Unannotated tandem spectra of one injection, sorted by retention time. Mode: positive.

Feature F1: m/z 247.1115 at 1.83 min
81.0327 [78]
104.0504 [406]
109.0384 [88]
116.0693 [566]
120.0793 [243]
129.0985 [122]
130.0834 [122]
140.0157 [71]
147.1082 [119]
184.0462 [75]
199.1071 [124]
205.1469 [78]
229.1165 [97]
247.1129 [999]

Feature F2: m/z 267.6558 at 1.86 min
84.0828 [345]
86.0946 [920]
110.0695 [999]
129.1029 [429]
136.0747 [403]
137.0741 [419]
143.1189 [570]
147.1092 [455]
158.0912 [382]
175.1208 [450]
233.1277 [345]
235.1446 [607]
257.1667 [371]
259.1437 [429]

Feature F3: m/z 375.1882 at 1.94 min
84.0419 [378]
86.0937 [544]
87.0530 [309]
132.1007 [558]
181.0609 [249]
209.0546 [336]
216.0979 [397]
244.0931 [938]
294.1505 [238]
357.1800 [284]
357.2107 [301]
358.1635 [259]
373.2058 [224]
375.1891 [999]

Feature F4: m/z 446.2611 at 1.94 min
117.1001 [108]
140.0689 [149]
200.1372 [131]
203.1015 [176]
211.1054 [134]
215.1379 [982]
216.1409 [128]
217.1138 [106]
228.1340 [960]
230.1133 [159]
327.2018 [415]
426.2325 [138]
444.2455 [483]
446.2621 [999]

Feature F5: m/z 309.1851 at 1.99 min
86.0940 [999]
173.1281 [254]
175.1186 [250]
187.1405 [108]
197.1291 [56]
201.1232 [119]
215.1380 [169]
269.1255 [68]
272.1517 [72]
287.1328 [60]
290.1566 [68]
300.6820 [55]
304.1609 [57]
309.1853 [483]

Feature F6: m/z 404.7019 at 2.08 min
86.0941 [365]
120.0796 [331]
148.0582 [999]
217.1575 [441]
226.1183 [551]
266.1248 [617]
267.1405 [312]
317.1767 [320]
323.1447 [775]
331.1748 [524]
356.1465 [620]
373.1725 [380]
396.1893 [285]
404.7028 [456]

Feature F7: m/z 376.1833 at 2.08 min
86.0944 [201]
102.0521 [161]
116.0670 [229]
120.0817 [189]
136.0751 [337]
217.0824 [248]
227.1779 [285]
233.1287 [596]
245.0758 [278]
261.1232 [891]
279.1318 [265]
348.1914 [171]
348.6890 [143]
376.1839 [999]

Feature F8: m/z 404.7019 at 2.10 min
84.0412 [450]
86.0935 [507]
110.0693 [799]
129.0996 [567]
136.0722 [614]
148.0598 [735]
191.1040 [546]
286.1409 [610]
305.1391 [464]
323.1462 [810]
331.1751 [849]
356.1479 [999]
373.1699 [546]
404.7079 [632]

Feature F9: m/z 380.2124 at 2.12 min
86.0933 [73]
110.0685 [83]
116.0701 [126]
120.0795 [119]
129.1004 [101]
136.0750 [280]
169.1321 [70]
175.1190 [139]
197.1298 [79]
233.1303 [172]
263.1398 [105]
330.6781 [476]
378.1776 [84]
380.2123 [999]

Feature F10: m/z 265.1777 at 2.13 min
83.0612 [74]
84.0774 [65]
86.0939 [830]
116.0691 [66]
130.0944 [72]
136.0781 [77]
147.1160 [100]
157.1359 [188]
175.1182 [571]
196.1436 [89]
197.1281 [317]
244.1613 [61]
256.1716 [999]
265.1811 [290]

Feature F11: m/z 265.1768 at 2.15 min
86.0938 [533]
104.0520 [70]
120.0793 [999]
121.0814 [267]
157.1342 [205]
158.0949 [79]
158.1367 [81]
175.1175 [391]
176.1239 [121]
197.1285 [73]
214.1575 [64]
215.1353 [73]
219.1492 [88]
256.1733 [486]

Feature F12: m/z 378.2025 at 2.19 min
86.0943 [180]
116.0692 [759]
120.0785 [130]
136.0747 [999]
147.0414 [87]
173.1293 [81]
235.1460 [289]
246.1115 [116]
263.1396 [953]
264.1425 [144]
279.1348 [434]
361.1774 [77]
376.2048 [124]
378.2033 [908]

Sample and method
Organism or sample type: Mus musculus
Instrument: maXis
Preparation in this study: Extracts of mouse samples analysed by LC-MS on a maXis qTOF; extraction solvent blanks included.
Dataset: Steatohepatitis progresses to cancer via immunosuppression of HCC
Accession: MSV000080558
